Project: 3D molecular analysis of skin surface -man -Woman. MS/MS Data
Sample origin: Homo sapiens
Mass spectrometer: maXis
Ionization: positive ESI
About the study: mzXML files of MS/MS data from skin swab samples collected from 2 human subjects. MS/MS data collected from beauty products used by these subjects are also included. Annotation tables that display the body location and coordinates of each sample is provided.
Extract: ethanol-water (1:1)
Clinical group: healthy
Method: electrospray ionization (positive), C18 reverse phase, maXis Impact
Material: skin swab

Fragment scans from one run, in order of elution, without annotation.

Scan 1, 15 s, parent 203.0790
201.2529 | 52
191.0694 | 73
187.8210 | 7
187.0854 | 43
184.0573 | 64
181.0272 | 52
167.8486 | 67
163.0099 | 49
162.0244 | 9
161.0329 | 37
160.0043 | 56
150.0085 | 53
145.0018 | 100
135.9822 | 48
134.9677 | 59
134.0790 | 45
131.9903 | 45
129.1434 | 57
129.1118 | 31
125.9923 | 47
111.0258 | 48

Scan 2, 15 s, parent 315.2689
313.1531 | 59
285.9878 | 51
272.9314 | 54
270.0362 | 54
267.9637 | 51
262.0258 | 58
261.0443 | 58
258.9810 | 53
258.0563 | 63
255.0188 | 60
254.9298 | 65
254.0314 | 59
240.0453 | 65
239.9806 | 60
232.0081 | 58
227.9671 | 63
225.0500 | 70
215.0289 | 59
214.9705 | 50
214.9332 | 100
208.0049 | 50
205.2103 | 72
198.9979 | 63
196.9986 | 55
188.9955 | 55
184.0033 | 72
181.9766 | 64
165.9984 | 63
165.9693 | 49
159.0190 | 51
158.9538 | 67
154.0546 | 59
136.0588 | 56
132.9500 | 50
112.9028 | 82
97.8559 | 64

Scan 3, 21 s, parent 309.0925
307.2668 | 27
275.0906 | 23
247.1093 | 27
239.0484 | 24
239.0131 | 22
237.0282 | 45
230.0599 | 24
229.0861 | 26
222.0360 | 25
221.0294 | 57
220.0229 | 27
219.9712 | 30
219.0160 | 84
199.0072 | 31
191.0232 | 48
182.0804 | 45
181.8676 | 29
177.0222 | 28
174.1133 | 21
173.0105 | 41
165.0526 | 22
160.1327 | 100
150.0790 | 26
145.0181 | 24
136.0743 | 50
135.0859 | 23
135.0438 | 31
132.1030 | 55
131.0022 | 35
130.9412 | 30
130.0522 | 29
120.0800 | 25
113.0595 | 21
99.0479 | 26
98.9735 | 24
94.0331 | 31

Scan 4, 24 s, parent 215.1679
199.1362 | 34
198.9902 | 83
197.0831 | 69
196.0564 | 97
195.0685 | 40
182.0231 | 100
177.0029 | 31
172.1024 | 49
171.0467 | 46
167.0829 | 55
161.1333 | 23
157.0896 | 38
153.0628 | 68
128.9833 | 57
116.0707 | 57
97.0733 | 52
85.0758 | 9

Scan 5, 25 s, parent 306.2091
289.1592 | 19
288.1570 | 76
287.2926 | 23
272.0229 | 20
270.2928 | 23
270.1428 | 22
265.0285 | 22
258.1412 | 19
242.1519 | 22
229.1221 | 23
220.1363 | 31
219.1329 | 41
218.1303 | 23
215.0232 | 18
210.1172 | 21
201.1227 | 51
199.1024 | 17
193.0836 | 20
187.1435 | 20
182.0392 | 17
180.9963 | 24
175.0706 | 100
174.1472 | 30
173.1241 | 21
173.0932 | 19
172.9727 | 22
160.1320 | 17
159.0711 | 22
157.1294 | 17
157.0659 | 28
147.0752 | 75
143.1115 | 19
132.1038 | 75
129.0630 | 24
102.0528 | 22
96.1052 | 19

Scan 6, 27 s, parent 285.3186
283.1957 | 78
271.1767 | 56
270.1357 | 71
267.2619 | 73
257.2435 | 42
257.1350 | 59
251.1710 | 100
243.2306 | 75
241.1279 | 83
241.0785 | 51
222.0922 | 86
220.9874 | 53
219.0010 | 92
216.9621 | 81
215.2128 | 42
214.0379 | 76
212.0107 | 69
196.0201 | 58
178.0076 | 73
176.0008 | 76
171.2002 | 66
171.1117 | 93
167.1414 | 86
167.0982 | 75
157.0795 | 69
156.0710 | 44
154.0565 | 66
153.0676 | 83
150.1397 | 69
143.1185 | 95
129.1030 | 100
127.0694 | 71
125.1075 | 58
111.1148 | 69
98.9864 | 66
93.0457 | 61

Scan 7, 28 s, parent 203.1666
188.2039 | 19
187.0700 | 34
186.9584 | 39
186.9149 | 54
186.0738 | 84
185.1263 | 43
168.0746 | 56
167.1497 | 50
167.0314 | 36
163.0028 | 58
162.0717 | 54
158.1813 | 26
157.1336 | 79
144.1034 | 54
135.1065 | 36
132.1003 | 37
130.9979 | 41
125.0563 | 49
114.0560 | 100
113.9540 | 59
111.0791 | 43
109.0583 | 44

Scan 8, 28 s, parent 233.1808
231.1702 | 50
215.1399 | 34
214.9881 | 38
202.1238 | 50
201.1602 | 19
198.1348 | 39
193.1167 | 44
191.9681 | 39
191.0373 | 42
190.0292 | 57
188.1166 | 35
187.1416 | 90
187.0863 | 42
169.1262 | 32
148.1760 | 19
146.0457 | 100
140.9840 | 39
132.0409 | 33
128.9516 | 50
115.0763 | 29
100.0365 | 34

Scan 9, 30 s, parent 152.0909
150.1129 | 43
137.1356 | 9
132.0957 | 33
132.0020 | 27
117.0894 | 29
110.0568 | 100
107.0847 | 32
106.0699 | 31
101.0021 | 37
98.0955 | 39

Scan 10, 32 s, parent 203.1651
192.1859 | 32
186.0724 | 25
185.0965 | 34
184.0934 | 41
181.0712 | 32
179.0365 | 20
170.1214 | 34
169.1184 | 38
167.0699 | 30
164.0002 | 9
157.1363 | 43
156.8277 | 26
145.9294 | 34
133.1062 | 27
133.0052 | 23
132.0979 | 100
131.8420 | 38
116.9775 | 48
115.0634 | 37
114.0517 | 29
112.0270 | 38
109.0832 | 5

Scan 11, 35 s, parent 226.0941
224.1908 | 79
214.9881 | 81
209.1634 | 62
208.0655 | 52
205.0796 | 16
189.2071 | 26
187.1135 | 72
180.0097 | 81
175.0096 | 100
174.0106 | 86
171.0622 | 84
167.0699 | 84
149.0931 | 72
149.0566 | 55
146.8926 | 26
145.9366 | 93
133.0994 | 79
131.0047 | 69
128.9516 | 71
120.0820 | 60
115.0357 | 48
97.8827 | 71
91.1038 | 9
83.1177 | 38

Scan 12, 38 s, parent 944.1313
925.8652 | 52
922.0182 | 48
905.9736 | 100
901.8694 | 52
884.7643 | 44
863.5314 | 79
860.9253 | 48
857.7403 | 38
831.3304 | 29
830.0687 | 58
829.9655 | 44
826.8497 | 62
819.4620 | 60
817.4125 | 17
813.3951 | 23
812.2378 | 54
812.1811 | 73
800.9461 | 90
788.5260 | 63
774.8674 | 63
754.5952 | 69
747.9573 | 63
713.3517 | 87
654.7312 | 79
647.0854 | 69
542.8524 | 56
458.0834 | 21
424.1774 | 46
227.0813 | 58
207.2054 | 21
199.0350 | 73

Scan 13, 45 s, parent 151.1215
149.0129 | 46
135.1019 | 98
132.0023 | 76
130.9979 | 89
128.9923 | 54
119.0137 | 100
112.0270 | 72
111.0183 | 100
110.0606 | 100
76.9467 | 61
75.0610 | 67

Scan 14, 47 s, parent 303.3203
301.1288 | 45
285.2826 | 100
279.0352 | 46
266.9952 | 46
260.2523 | 37
260.0533 | 37
243.9636 | 24
238.9420 | 41
233.1516 | 37
227.9307 | 41
219.1247 | 37
208.8470 | 11
199.1838 | 42
192.9923 | 54
189.9990 | 30
174.0238 | 38
157.0620 | 53
147.0735 | 80
143.1209 | 55
110.9135 | 62
109.0956 | 32
95.0839 | 52

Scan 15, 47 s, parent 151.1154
149.0591 | 87
131.0321 | 72
121.9756 | 100
120.0166 | 77
112.0165 | 95
111.0561 | 77
110.0611 | 62

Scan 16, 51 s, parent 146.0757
144.1345 | 10
143.1281 | 18
142.1203 | 30
141.1329 | 23
138.1185 | 19
132.0706 | 26
130.1225 | 20
130.0113 | 23
129.1132 | 100
128.9493 | 22
120.1072 | 55
117.0744 | 20
116.9775 | 24
112.1092 | 27
111.0980 | 10
103.0220 | 31
98.9765 | 29
96.0779 | 19
90.0829 | 20

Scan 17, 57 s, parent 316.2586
296.1150 | 81
280.2329 | 57
256.2612 | 23
250.9564 | 70
246.9688 | 87
242.9294 | 72
229.2151 | 17
227.0211 | 34
214.1164 | 87
211.1335 | 100
206.9760 | 72
199.0011 | 91
188.0673 | 81
182.0873 | 94
141.0997 | 81
131.0001 | 79

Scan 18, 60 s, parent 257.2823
241.0322 | 70
239.1513 | 81
237.2196 | 57
221.1501 | 57
212.1295 | 30
201.1800 | 83
196.0954 | 93
194.1329 | 46
191.0235 | 63
187.1653 | 80
185.1263 | 89
159.1438 | 91
153.1255 | 78
142.9781 | 80
140.9982 | 100
133.0856 | 26
111.1085 | 61
103.0745 | 74
95.0837 | 74

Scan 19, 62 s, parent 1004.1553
943.9824 | 100
921.9942 | 16
861.0538 | 27
845.3775 | 23
839.3710 | 25
822.7351 | 16
761.8555 | 32
735.9730 | 26
643.8196 | 38
640.9800 | 29
571.9357 | 16
540.7356 | 16
432.0332 | 9
243.0787 | 23
94.8937 | 26

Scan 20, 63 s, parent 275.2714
258.9859 | 32
258.0740 | 20
257.2448 | 100
257.0936 | 31
243.8548 | 18
237.0051 | 28
235.9646 | 32
229.0376 | 38
229.0135 | 40
223.1997 | 41
222.9501 | 27
213.1190 | 24
184.1070 | 30
183.1039 | 41
176.9419 | 37
162.9291 | 43
158.9832 | 37
130.8727 | 18
129.0872 | 37
112.0228 | 28
107.0724 | 33
85.9498 | 42

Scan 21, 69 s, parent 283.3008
247.2444 | 13
244.2341 | 44
243.2213 | 62
239.0128 | 51
237.8851 | 33
237.0235 | 61
228.9925 | 59
227.0903 | 59
224.9990 | 71
223.1106 | 54
221.0851 | 48
220.2278 | 62
218.9952 | 56
215.1958 | 67
209.2009 | 82
194.0165 | 52
192.9785 | 52
187.1680 | 64
182.0580 | 72
171.0753 | 100
164.9803 | 62
154.1405 | 59
152.1016 | 28
141.9876 | 72
140.9746 | 51
131.1050 | 80
129.0624 | 52
125.1343 | 52
117.0916 | 66
117.0722 | 57
107.0827 | 64
77.0672 | 85

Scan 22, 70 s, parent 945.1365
900.1787 | 100
882.9656 | 59
871.4434 | 65
827.2100 | 10
819.3990 | 61
799.5498 | 65
792.9576 | 67
792.8175 | 78
760.8723 | 90
746.9832 | 74
743.8701 | 76
698.0848 | 41
681.3045 | 76
606.9534 | 84
581.9921 | 57
570.7939 | 71
562.7026 | 73
529.4120 | 78
435.0037 | 51
265.0284 | 45

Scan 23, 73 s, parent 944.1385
881.0565 | 51
853.5663 | 71
796.9634 | 86
794.8245 | 55
787.2354 | 53
783.2650 | 76
729.7720 | 35
724.2509 | 86
664.1281 | 67
654.8225 | 69
559.8738 | 76
536.1732 | 47
510.2260 | 47
478.9201 | 71
442.7785 | 88
425.9331 | 96
311.8198 | 57
259.1396 | 100

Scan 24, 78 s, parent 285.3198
283.2625 | 52
268.2679 | 39
264.1478 | 28
249.8260 | 34
243.2304 | 31
242.2445 | 7
240.1584 | 47
229.2182 | 38
227.1861 | 20
225.2583 | 62
225.1122 | 40
209.2064 | 21
201.1883 | 49
193.9831 | 37
184.9205 | 56
183.0069 | 62
182.0686 | 31
177.9915 | 46
164.9443 | 47
163.1449 | 100
159.1387 | 62
147.0613 | 49
140.1134 | 51
135.1157 | 61
125.1364 | 46
125.0941 | 49
117.0872 | 42
108.0505 | 39
97.1006 | 42

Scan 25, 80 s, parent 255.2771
249.1880 | 94
239.1573 | 89
219.2072 | 87
208.0482 | 72
195.0683 | 65
194.9989 | 63
187.1679 | 78
182.9746 | 26
181.1622 | 83
175.1938 | 78
174.1497 | 87
173.1496 | 31
161.0952 | 65
154.1231 | 81
141.0383 | 72
140.1134 | 93
133.0901 | 100
111.8859 | 72
96.0915 | 78

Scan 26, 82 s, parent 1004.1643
983.9243 | 17
944.9874 | 16
944.5710 | 21
944.0879 | 25
943.9871 | 100
911.1973 | 20
903.9196 | 10
891.4172 | 23
853.0079 | 27
847.6520 | 19
836.7836 | 17
824.5275 | 12
815.0865 | 17
811.3696 | 29
811.0976 | 16
797.9185 | 23
790.8460 | 27
764.6090 | 19
562.7872 | 17
490.7104 | 24
183.0984 | 7
149.0007 | 4

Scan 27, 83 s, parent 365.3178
363.2391 | 57
341.2332 | 52
321.7005 | 58
311.9813 | 64
305.2485 | 72
286.1198 | 81
273.0970 | 34
251.1425 | 78
221.0731 | 51
209.0856 | 48
201.9002 | 16
183.1011 | 55
168.9605 | 66
165.0670 | 100
160.1268 | 60
147.1145 | 73

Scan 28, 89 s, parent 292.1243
254.1822 | 10
249.0749 | 11
233.0331 | 12
231.1624 | 12
230.2075 | 9
207.0906 | 14
187.0237 | 10
179.0684 | 8
174.1261 | 6
172.0579 | 12
166.0836 | 10
165.0492 | 8
162.0843 | 8
161.1463 | 15
161.0574 | 18
160.1319 | 100
159.9632 | 5
158.1162 | 9
149.8131 | 5
140.1087 | 9
139.0402 | 16
133.0626 | 10
127.1008 | 14
123.8664 | 8
123.0439 | 10
114.0177 | 11
112.9895 | 9
107.0600 | 12
97.9615 | 16
95.9550 | 11
92.1132 | 13

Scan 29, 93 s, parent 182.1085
165.0900 | 100
159.9631 | 33
157.9735 | 13
155.0607 | 42
153.1389 | 49
141.9600 | 33
137.0679 | 54
133.0051 | 21
129.1142 | 56
129.0939 | 63
124.1100 | 61
108.8504 | 30

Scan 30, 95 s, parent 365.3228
306.2508 | 35
304.9880 | 41
296.2865 | 63
286.0964 | 20
277.0642 | 47
275.0870 | 54
274.1176 | 38
257.2499 | 38
252.0770 | 34
232.1565 | 69
227.1443 | 23
185.1182 | 49
160.1324 | 69
145.0150 | 70
144.0915 | 65
139.0415 | 51
131.0663 | 100

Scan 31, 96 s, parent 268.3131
266.0635 | 64
266.0240 | 38
253.9191 | 47
251.1616 | 84
249.2346 | 36
246.8440 | 70
244.0973 | 83
237.1368 | 66
236.9591 | 58
234.9600 | 73
229.2104 | 84
229.0798 | 69
229.0196 | 45
228.8961 | 52
226.0240 | 61
221.0333 | 100
211.2002 | 63
207.2082 | 47
189.0594 | 42
180.9936 | 86
178.0076 | 17
177.0078 | 47
161.0928 | 70
137.1310 | 58
109.0998 | 48
104.9885 | 73
95.0831 | 77

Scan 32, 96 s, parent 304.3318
290.2751 | 70
289.0897 | 60
288.0756 | 60
286.2849 | 54
285.2781 | 73
285.1447 | 100
285.0808 | 56
257.0936 | 59
243.0352 | 24
198.0452 | 87
181.0873 | 48
126.0173 | 89
122.0460 | 54
111.8776 | 70

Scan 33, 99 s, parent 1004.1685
1001.4612 | 9
946.0339 | 16
944.9944 | 30
943.9890 | 100
888.8887 | 12
874.9658 | 17
831.9042 | 14
822.8605 | 12
797.0480 | 17
759.8957 | 16
757.2924 | 15
725.8962 | 9
674.6776 | 12
616.7881 | 17
575.1428 | 12
532.2639 | 20
498.0244 | 13
340.2343 | 14
333.1726 | 13

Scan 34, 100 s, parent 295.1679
293.2410 | 33
293.1233 | 9
292.3232 | 10
278.0390 | 9
277.1140 | 7
257.2464 | 54
239.2411 | 17
238.8929 | 7
237.2166 | 13
237.0603 | 14
221.2272 | 9
215.2129 | 12
205.0797 | 7
191.0676 | 10
186.0888 | 11
177.0002 | 11
166.0863 | 14
163.1527 | 10
161.1401 | 15
160.1325 | 100
160.0262 | 9
155.1427 | 11
152.0477 | 13
142.1252 | 8
135.0372 | 10
120.0842 | 10
106.9201 | 6
103.0362 | 14
100.0266 | 10
87.0808 | 16

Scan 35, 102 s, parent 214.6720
213.1162 | 49
212.1383 | 85
210.9343 | 37
185.0046 | 43
161.0044 | 32
160.9868 | 47
153.0135 | 44
146.9915 | 68
144.0803 | 100
132.0798 | 63
129.9705 | 22
128.9833 | 51
115.0421 | 72
112.0250 | 74
98.9844 | 43

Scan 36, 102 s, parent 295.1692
293.2426 | 42
293.1708 | 9
279.0784 | 13
272.8669 | 11
266.9334 | 13
257.2456 | 42
255.2717 | 8
241.0383 | 16
237.1184 | 8
234.0549 | 11
224.0567 | 12
221.1205 | 11
207.0048 | 9
206.7558 | 8
205.1679 | 8
205.0568 | 10
183.0447 | 8
182.9505 | 11
180.8918 | 6
166.0905 | 15
161.1367 | 25
160.7974 | 5
160.1329 | 100
129.8344 | 13
123.1145 | 9
120.0790 | 13
109.0998 | 10
102.8786 | 7
102.0910 | 12

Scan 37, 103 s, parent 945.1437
938.4593 | 29
917.3831 | 12
831.9039 | 41
831.8637 | 98
810.1290 | 84
793.1536 | 63
782.3464 | 20
775.3546 | 78
756.7665 | 33
724.7705 | 55
713.7660 | 67
669.3846 | 100
642.8299 | 47
625.9944 | 57
614.9163 | 61
605.2141 | 59
593.8178 | 55
593.3233 | 69
555.0111 | 53
519.7997 | 63
515.1372 | 61
512.7552 | 63
406.8897 | 47
293.0925 | 75
292.8540 | 73

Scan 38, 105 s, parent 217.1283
215.2010 | 15
215.1777 | 12
215.0784 | 18
200.1341 | 20
199.1360 | 36
195.0350 | 14
184.1015 | 15
183.1388 | 10
183.1038 | 26
181.1220 | 14
181.0792 | 11
174.9911 | 21
174.9700 | 14
174.1340 | 22
174.0946 | 19
173.1114 | 15
165.0875 | 11
159.0584 | 22
159.0082 | 17
157.0819 | 23
145.0796 | 17
144.0788 | 100
143.8240 | 13
143.0661 | 8
130.0612 | 18
120.0798 | 22
113.1080 | 25

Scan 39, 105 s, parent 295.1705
293.2413 | 82
293.1367 | 11
282.8842 | 14
279.1980 | 16
275.2387 | 17
257.2468 | 52
249.0875 | 12
239.2312 | 16
239.0250 | 12
237.0111 | 16
235.0423 | 15
233.0695 | 20
232.1044 | 23
207.0419 | 22
207.0076 | 17
202.0586 | 12
199.1388 | 20
194.0303 | 14
178.8182 | 14
170.0564 | 19
166.0863 | 18
164.0817 | 19
161.8184 | 6
161.1341 | 56
160.1326 | 100
136.0727 | 14
130.0453 | 28
129.0668 | 16
120.0845 | 19
106.0555 | 21
103.0785 | 24
101.9402 | 19
93.0764 | 17
76.9083 | 16

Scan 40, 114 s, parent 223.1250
221.1444 | 38
221.0761 | 36
221.0329 | 42
208.0309 | 50
207.0991 | 58
207.0304 | 52
189.1607 | 40
187.0263 | 48
186.9174 | 29
182.9786 | 100
182.9557 | 50
179.9855 | 48
178.0897 | 37
176.0693 | 45
175.9347 | 43
175.0226 | 38
175.0015 | 17
174.0079 | 70
171.1194 | 44
164.9315 | 59
161.0270 | 40
133.0074 | 45
128.1415 | 47
125.9613 | 47
119.1330 | 56
112.9746 | 55
110.0162 | 33
109.0997 | 43
